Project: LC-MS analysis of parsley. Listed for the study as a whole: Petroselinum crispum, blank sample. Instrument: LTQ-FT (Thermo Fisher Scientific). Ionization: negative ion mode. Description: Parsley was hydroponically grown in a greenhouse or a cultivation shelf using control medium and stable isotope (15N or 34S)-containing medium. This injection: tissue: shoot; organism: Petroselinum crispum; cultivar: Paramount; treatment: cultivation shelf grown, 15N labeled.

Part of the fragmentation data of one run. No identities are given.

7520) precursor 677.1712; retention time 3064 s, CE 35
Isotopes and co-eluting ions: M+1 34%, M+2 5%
        MZ   Int. (%)
=====================
   591.322          4
   617.222          5
   633.267        100
   635.174          2
   645.306          4

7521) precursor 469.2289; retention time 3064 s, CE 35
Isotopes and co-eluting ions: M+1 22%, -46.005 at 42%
        MZ   Int. (%)
=====================
   259.100          5
   325.168          3
   397.312          4
   423.309        100
   425.310         23
   441.306          9
   451.308          9

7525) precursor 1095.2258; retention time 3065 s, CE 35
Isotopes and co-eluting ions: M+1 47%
        MZ   Int. (%)
=====================
   376.391         24
   453.311         22
   619.437         20
   641.376         10
   695.261         30
   786.315         54
   804.194         17
   825.431         91
   919.509         89
   930.582         55
  1034.399         13
  1051.401        100
  1053.475         23
  1077.315         81

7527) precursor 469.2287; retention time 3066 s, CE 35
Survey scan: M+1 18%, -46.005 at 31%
        MZ   Int. (%)
=====================
   259.142          3
   299.213          2
   325.215          2
   397.366          2
   423.238        100
   425.289         16
   441.406          7
   451.157          4

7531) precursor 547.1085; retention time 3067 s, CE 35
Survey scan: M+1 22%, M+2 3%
        MZ   Int. (%)
=====================
   169.170          2
   199.039         16
   202.938          4
   213.152          2
   241.165         14
   253.078         66
   263.164          6
   295.160         10
   299.112         66
   325.255          6
   385.115          4
   427.218          5
   487.237          3
   503.069        100
   529.304          2

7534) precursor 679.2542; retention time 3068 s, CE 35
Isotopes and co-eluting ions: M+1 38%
        MZ   Int. (%)
=====================
   602.726          8
   603.358         46
   634.497          6
   635.302         30
   647.178        100
   661.235          3

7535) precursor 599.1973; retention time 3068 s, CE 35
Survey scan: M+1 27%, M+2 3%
        MZ   Int. (%)
=====================
   199.132         14
   285.183          9
   373.161          6
   399.174         84
   417.255         14
   555.273        100
   581.253         11

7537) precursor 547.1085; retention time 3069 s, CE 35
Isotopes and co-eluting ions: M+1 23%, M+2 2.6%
        MZ   Int. (%)
=====================
   155.045          2
   199.083         15
   213.235          2
   241.140         18
   253.026         79
   263.112          3
   268.978          3
   295.091         12
   299.114         56
   307.092          3
   325.160          8
   384.978          5
   415.177          2
   427.118          4
   487.022          4
   503.023        100
   511.163          3
   529.338          2

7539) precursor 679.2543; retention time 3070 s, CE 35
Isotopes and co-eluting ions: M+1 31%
        MZ   Int. (%)
=====================
   602.636          8
   603.458         60
   634.429          7
   635.348         49
   646.567         13
   647.298        100
   661.510          3

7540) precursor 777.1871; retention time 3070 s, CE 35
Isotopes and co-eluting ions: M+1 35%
        MZ   Int. (%)
=====================
   733.226        100

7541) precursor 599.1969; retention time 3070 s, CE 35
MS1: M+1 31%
        MZ   Int. (%)
=====================
   199.075         15
   285.127         10
   373.240          4
   399.170         75
   417.238         13
   555.293        100
   581.213         11

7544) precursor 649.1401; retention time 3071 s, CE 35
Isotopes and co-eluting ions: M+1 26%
        MZ   Int. (%)
=====================
   455.492         12
   456.662         10
   471.400         38
   472.426        100
   473.438         46
   474.527          6
   485.324         13
   487.591          6
   515.549          6
   561.457          5
   569.408          7
   573.252         12
   586.433         15
   587.241         11
   588.824         28
   605.389         66
   613.459          7
   616.281          8
   617.195         22
   620.354          8
   630.508         38
   631.418         33

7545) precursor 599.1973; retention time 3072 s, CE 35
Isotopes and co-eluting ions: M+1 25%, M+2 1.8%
        MZ   Int. (%)
=====================
   199.039         18
   241.156          3
   285.079         11
   373.277          3
   399.227         90
   417.196         13
   421.417          2
   554.671          4
   555.281        100
   581.204         14

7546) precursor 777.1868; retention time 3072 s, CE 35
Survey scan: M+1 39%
        MZ   Int. (%)
=====================
   733.254        100

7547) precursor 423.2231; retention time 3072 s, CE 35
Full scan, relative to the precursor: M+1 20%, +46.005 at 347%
        MZ   Int. (%)
=====================
   160.960         11
   291.234        100

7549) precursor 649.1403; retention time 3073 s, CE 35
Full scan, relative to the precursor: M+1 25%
        MZ   Int. (%)
=====================
   371.368          5
   471.370         11
   472.469         57
   473.328         13
   487.387          4
   545.088          7
   562.911          6
   573.284         16
   586.392          5
   587.300         10
   588.489          6
   589.412          8
   602.542          4
   605.147        100
   606.076          4
   607.343          6
   613.222          4
   616.535          8
   617.343         23
   621.491          4
   630.620         23
   631.313         29

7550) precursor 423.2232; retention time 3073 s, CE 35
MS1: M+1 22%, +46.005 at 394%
        MZ   Int. (%)
=====================
   160.994         11
   291.174        100

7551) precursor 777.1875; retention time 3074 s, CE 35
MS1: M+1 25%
        MZ   Int. (%)
=====================
   733.213        100

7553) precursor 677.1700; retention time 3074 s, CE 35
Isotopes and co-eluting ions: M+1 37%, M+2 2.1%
        MZ   Int. (%)
=====================
   503.423          2
   602.415         10
   603.320         58
   619.245          2
   633.619          3
   634.316         24
   635.262         31
   646.259         14
   647.244        100
   661.422          9

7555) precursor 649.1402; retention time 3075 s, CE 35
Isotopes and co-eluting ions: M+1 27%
        MZ   Int. (%)
=====================
   457.282         11
   471.380         31
   472.298         98
   473.448         57
   481.479         11
   505.400         10
   517.493          8
   529.343         11
   545.468         10
   569.600         19
   573.367         14
   587.468         26
   588.836          9
   589.443          9
   602.218         14
   605.470         52
   607.409          8
   613.353         10
   616.408         15
   617.371         35
   621.151         15
   631.011        100

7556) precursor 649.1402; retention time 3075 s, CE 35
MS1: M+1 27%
        MZ   Int. (%)
=====================
   472.562         37
   473.501         89
   474.272         45
   481.332         18
   487.553         45
   521.420         16
   544.388         18
   546.341         34
   573.433         52
   576.856         17
   587.449         18
   588.403         44
   589.474         46
   603.553         20
   605.164         94
   606.389         91
   613.367         15
   614.257         36
   617.504        100
   618.290         41
   631.559         77
   632.415        100

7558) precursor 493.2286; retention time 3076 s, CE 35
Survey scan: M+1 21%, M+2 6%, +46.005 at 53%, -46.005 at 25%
        MZ   Int. (%)
=====================
   185.130          2
   349.315          2
   361.383          2
   433.409          3
   447.272        100
   449.336          7
   475.261          8

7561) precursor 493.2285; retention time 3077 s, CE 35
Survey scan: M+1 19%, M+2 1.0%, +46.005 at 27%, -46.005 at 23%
        MZ   Int. (%)
=====================
   447.267        100
   449.450          3
   475.481          3

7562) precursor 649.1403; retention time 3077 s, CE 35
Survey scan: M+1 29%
        MZ   Int. (%)
=====================
   301.317         12
   463.514         20
   471.548         11
   472.474         16
   473.478        100
   474.298         30
   544.515         13
   573.012         31
   574.091         41
   587.425         16
   588.374         42
   589.527         31
   590.309         20
   602.973         20
   605.397         47
   606.354         46
   617.401         35
   618.319         55
   627.827         16
   630.464         12
   631.350         43
   632.374         78

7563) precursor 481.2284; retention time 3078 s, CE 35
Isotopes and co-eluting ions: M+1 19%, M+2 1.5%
        MZ   Int. (%)
=====================
   143.151         18
   156.968          7
   158.802          8
   161.010         21
   174.920         35
   237.296          4
   239.151          7
   268.737          3
   293.171         12
   305.279         65
   319.205          9
   337.152         53
   345.395          5
   355.135         13
   401.468         17
   419.316         14
   421.248         73
   435.364         81
   437.384          8
   445.276         13
   453.334          6
   463.324        100

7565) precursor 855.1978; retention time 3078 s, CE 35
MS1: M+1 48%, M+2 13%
        MZ   Int. (%)
=====================
   447.386          8
   457.846          9
   586.965         12
   623.137         12
   675.027          8
   677.265         11
   678.179         14
   685.269          9
   693.485          7
   753.429          8
   766.426        100
   768.644         10
   769.545         13
   784.405          8
   792.947          9
   807.372         13
   809.629         18
   810.388         90
   811.254         44
   823.182          9
   834.386         13
   837.149          9

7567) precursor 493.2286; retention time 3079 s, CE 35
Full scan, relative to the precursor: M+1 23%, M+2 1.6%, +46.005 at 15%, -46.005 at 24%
        MZ   Int. (%)
=====================
   447.253        100

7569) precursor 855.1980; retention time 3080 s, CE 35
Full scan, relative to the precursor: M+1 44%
        MZ   Int. (%)
=====================
   301.129         11
   495.563          9
   562.446         20
   647.431         16
   718.489          9
   719.743         13
   735.401         16
   736.264          8
   759.189          8
   765.339          8
   766.519         54
   768.276          8
   769.308         16
   781.714         12
   793.408          9
   808.234         10
   810.554        100
   811.433         61
   818.062          9
   823.299         14
   832.188         11
   837.445         30

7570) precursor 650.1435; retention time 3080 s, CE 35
        MZ   Int. (%)
=====================
   408.415         10
   440.217          7
   472.310          8
   473.367         56
   487.508         18
   505.466          8
   545.357          9
   561.346         16
   563.256          9
   573.411         20
   574.302         21
   588.328         18
   589.407         25
   590.461         29
   605.327         42
   606.228         72
   606.952         16
   614.220         14
   617.231         64
   618.270         27
   631.290        100
   632.293         63

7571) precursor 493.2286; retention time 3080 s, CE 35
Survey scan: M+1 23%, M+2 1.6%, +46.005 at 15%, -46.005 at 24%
        MZ   Int. (%)
=====================
   313.224          3
   331.336          4
   332.293          4
   447.297         50
   448.346        100
   450.327          6
   475.354          7
   476.465          3

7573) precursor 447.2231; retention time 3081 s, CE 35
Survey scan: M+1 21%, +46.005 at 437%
        MZ   Int. (%)
=====================
   143.106          3
   148.975          5
   158.984          2
   161.063         55
   191.086          3
   233.093          8
   293.186          6
   315.235        100

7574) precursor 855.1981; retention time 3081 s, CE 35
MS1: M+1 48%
        MZ   Int. (%)
=====================
   439.335         12
   496.201         13
   587.478         10
   605.592         14
   663.449         10
   678.444         14
   679.355          9
   707.562         12
   734.620         16
   766.490         26
   769.342         12
   779.417         14
   782.184         11
   799.148         11
   809.066         14
   810.203         78
   811.394        100
   813.427         12
   822.575         20
   825.221         12
   833.719         13
   836.323         19

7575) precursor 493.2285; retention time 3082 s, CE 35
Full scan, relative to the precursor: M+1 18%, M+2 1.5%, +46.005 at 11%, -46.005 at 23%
        MZ   Int. (%)
=====================
   161.122          4
   175.042         13
   175.930          7
   251.132          5
   273.332          6
   283.236          8
   317.028          5
   321.303          4
   331.306         14
   332.410          7
   350.310          5
   393.142          6
   413.276          4
   434.442          7
   447.170         23
   448.271        100
   450.259          8
   458.361          4
   465.957          4
   475.479         37
   476.332         26
   477.408          9

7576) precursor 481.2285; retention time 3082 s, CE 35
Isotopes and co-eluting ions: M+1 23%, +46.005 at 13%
        MZ   Int. (%)
=====================
   156.996         14
   159.005          4
   160.983         17
   175.016         23
   232.931          9
   281.131          3
   283.078          2
   293.140         12
   305.269         45
   317.037          3
   319.253          8
   337.152         41
   355.200          6
   363.335         23
   401.382          5
   419.395         18
   421.341         52
   435.273         40
   437.200         15
   445.305         11
   453.326          5
   463.309        100

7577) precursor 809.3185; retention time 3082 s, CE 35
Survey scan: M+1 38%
        MZ   Int. (%)
=====================
   776.594         16
   777.393        100

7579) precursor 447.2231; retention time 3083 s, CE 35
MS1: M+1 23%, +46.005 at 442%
        MZ   Int. (%)
=====================
   142.937          2
   148.959          7
   158.944          4
   160.939         63
   191.075          4
   233.124         11
   293.147          4
   315.167        100

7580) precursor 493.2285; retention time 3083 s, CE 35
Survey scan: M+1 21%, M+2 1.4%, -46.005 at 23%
        MZ   Int. (%)
=====================
   431.404          3
   447.370         36
   448.324        100
   475.453          8

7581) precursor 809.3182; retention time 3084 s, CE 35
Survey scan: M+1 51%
        MZ   Int. (%)
=====================
   685.196          3
   776.598         17
   777.385        100

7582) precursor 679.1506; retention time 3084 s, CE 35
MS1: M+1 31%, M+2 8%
        MZ   Int. (%)
=====================
   338.837          2
   503.412          4
   535.279          5
   558.286          2
   559.467          2
   561.487          4
   602.262         27
   603.296         68
   603.914          2
   617.709          2
   618.852          3
   619.593          3
   629.474          3
   634.272          8
   635.264         40
   643.511          2
   646.240         31
   647.331        100
   648.505          2
   660.287         10
   661.357         21

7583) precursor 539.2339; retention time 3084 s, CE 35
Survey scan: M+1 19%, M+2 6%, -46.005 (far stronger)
        MZ   Int. (%)
=====================
   156.947          6
   174.941         16
   203.138         17
   236.983         16
   333.103          6
   335.284          6
   351.304         15
   395.242         68
   401.202          7
   409.356          8
   413.230         30
   421.239         23
   463.223          9
   477.428         13
   479.195         32
   493.318          6
   495.350         54
   497.132          5
   503.290         16
   507.273         19
   521.275        100
   524.455          6

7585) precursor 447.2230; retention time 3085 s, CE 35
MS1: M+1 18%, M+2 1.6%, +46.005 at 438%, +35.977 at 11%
        MZ   Int. (%)
=====================
   130.907          2
   142.991          3
   149.050          4
   159.002          6
   161.002         69
   190.902          3
   233.130         12
   237.050          2
   293.126          9
   315.167        100

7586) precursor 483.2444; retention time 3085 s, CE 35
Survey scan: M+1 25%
        MZ   Int. (%)
=====================
   437.338        100
   447.313          8

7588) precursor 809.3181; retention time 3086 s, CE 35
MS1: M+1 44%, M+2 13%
        MZ   Int. (%)
=====================
   776.635         17
   777.382        100

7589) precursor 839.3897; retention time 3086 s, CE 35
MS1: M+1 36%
        MZ   Int. (%)
=====================
   631.502          5
   662.637          3
   691.360         13
   709.470          7
   718.140          3
   750.365         16
   751.336        100
   794.447          3
   795.329         11
   806.363          4
   807.250          8
   820.990          7

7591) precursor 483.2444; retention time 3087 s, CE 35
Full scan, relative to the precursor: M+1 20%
        MZ   Int. (%)
=====================
   437.236        100
   447.211          6

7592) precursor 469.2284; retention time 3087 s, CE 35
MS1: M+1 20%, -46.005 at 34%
        MZ   Int. (%)
=====================
   325.200          3
   423.341        100
   425.369          5

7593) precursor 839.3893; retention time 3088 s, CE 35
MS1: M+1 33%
        MZ   Int. (%)
=====================
   631.475          3
   643.309          2
   690.772          2
   691.532          6
   705.160          2
   709.397          9
   719.295          3
   750.375         10
   751.465        100
   794.247          3
   795.162         17
   806.255          4
   807.388          7
   821.468          3

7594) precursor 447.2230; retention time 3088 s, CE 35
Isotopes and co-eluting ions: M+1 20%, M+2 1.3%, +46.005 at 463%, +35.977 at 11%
        MZ   Int. (%)
=====================
   142.877          2
   148.887          5
   159.004          4
   160.942         71
   162.077         12
   191.034          4
   233.088          8
   293.088          6
   294.086          3
   315.147        100
   316.264         50
   430.224          4

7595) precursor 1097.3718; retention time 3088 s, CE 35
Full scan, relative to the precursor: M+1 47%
        MZ   Int. (%)
=====================
   545.163         19
   565.193         13
   621.512         14
   625.354         13
   656.209         21
   683.561         10
   703.531         11
   717.559          8
   735.296         12
   770.310         14
   826.337         15
   870.602         13
   881.625         41
   920.874        100
   921.518         12
   935.281          8
   950.827         32
   981.452         23
  1049.549         15
  1053.630         12
  1065.307         20
  1079.101         27

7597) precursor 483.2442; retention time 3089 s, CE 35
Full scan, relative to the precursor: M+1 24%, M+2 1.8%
        MZ   Int. (%)
=====================
   437.263        100
   447.264          4

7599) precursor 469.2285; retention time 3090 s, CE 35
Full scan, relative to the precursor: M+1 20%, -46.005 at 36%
        MZ   Int. (%)
=====================
   325.170          3
   423.275        100
   425.222          5

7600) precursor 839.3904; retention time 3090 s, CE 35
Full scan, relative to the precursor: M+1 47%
        MZ   Int. (%)
=====================
   631.373          6
   690.231          2
   691.362         16
   709.541         11
   710.421          2
   750.506         25
   751.343        100
   763.165          2
   794.330          5
   795.212         16
   806.585          3
   807.313          7
   821.170          8

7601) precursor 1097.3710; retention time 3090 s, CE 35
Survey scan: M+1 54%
        MZ   Int. (%)
=====================
   337.001         14
   504.195         19
   520.512         18
   565.183         59
   617.424         12
   649.529         24
   651.371         11
   679.471         19
   711.042         10
   740.966         31
   792.636         33
   852.760         16
   867.160         27
   917.520         31
   920.692        100
   934.386         26
   959.958         14
   971.713         11
  1011.118         33
  1049.570         31
  1066.768         15
  1070.113         10

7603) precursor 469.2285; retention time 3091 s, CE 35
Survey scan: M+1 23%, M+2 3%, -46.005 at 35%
        MZ   Int. (%)
=====================
   423.300        100

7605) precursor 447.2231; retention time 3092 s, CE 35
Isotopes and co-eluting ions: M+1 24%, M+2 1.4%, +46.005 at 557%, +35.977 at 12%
        MZ   Int. (%)
=====================
   148.921          4
   159.008          8
   160.937         61
   162.038          6
   191.047          5
   219.162          2
   233.041          9
   234.110          3
   293.075          8
   315.147        100
   316.205         27
   429.235          2

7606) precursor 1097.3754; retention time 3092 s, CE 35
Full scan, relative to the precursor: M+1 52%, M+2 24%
        MZ   Int. (%)
=====================
   405.115         56
   478.274         71
   551.068         21
   556.394         39
   583.190         14
   690.351         43
   709.877         76
   758.428         53
   823.514         40
   825.840         35
   845.535         47
   857.033         24
   920.467         85
   921.469         56
   962.999         53
   993.585        100
  1010.145         20
  1011.509         84
  1053.412         94
  1067.213         74
  1076.932         48
  1079.405         61

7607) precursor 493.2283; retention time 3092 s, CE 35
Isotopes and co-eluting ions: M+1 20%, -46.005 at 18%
        MZ   Int. (%)
=====================
   155.159          5
   197.117          3
   199.073          4
   236.929          6
   293.253          3
   295.306          5
   312.995          5
   317.304          8
   331.969          5
   343.286          7
   363.431         35
   388.310          3
   401.444          3
   431.071          4
   435.406          8
   447.183         15
   448.278         64
   449.368        100
   451.294         22
   453.306          6
   476.325         27
   477.395         20

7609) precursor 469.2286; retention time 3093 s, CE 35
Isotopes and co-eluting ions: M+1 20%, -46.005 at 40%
        MZ   Int. (%)
=====================
   152.939          2
   175.036          2
   193.036          2
   223.928          2
   247.103          2
   259.034          4
   300.217          3
   306.065          2
   326.237         16
   334.166          2
   337.947          2
   367.440          2
   398.066          4
   408.421          3
   412.164          2
   424.363        100
   426.367         18
   442.330          6
   448.060          2
   452.145         17
   454.198          3
   455.921          7

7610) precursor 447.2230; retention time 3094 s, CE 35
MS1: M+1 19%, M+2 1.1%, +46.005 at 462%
        MZ   Int. (%)
=====================
   142.933          4
   148.985          4
   158.982          6
   160.982         56
   161.999          4
   191.064          3
   233.007          8
   293.254          5
   315.167        100
   316.124         21

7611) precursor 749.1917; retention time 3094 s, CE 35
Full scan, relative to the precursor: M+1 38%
        MZ   Int. (%)
=====================
   485.167          3
   573.306          2
   647.297          6
   661.179         17
   687.182          6
   701.354          2
   702.943          7
   705.224        100
   707.360          4
   731.303          8
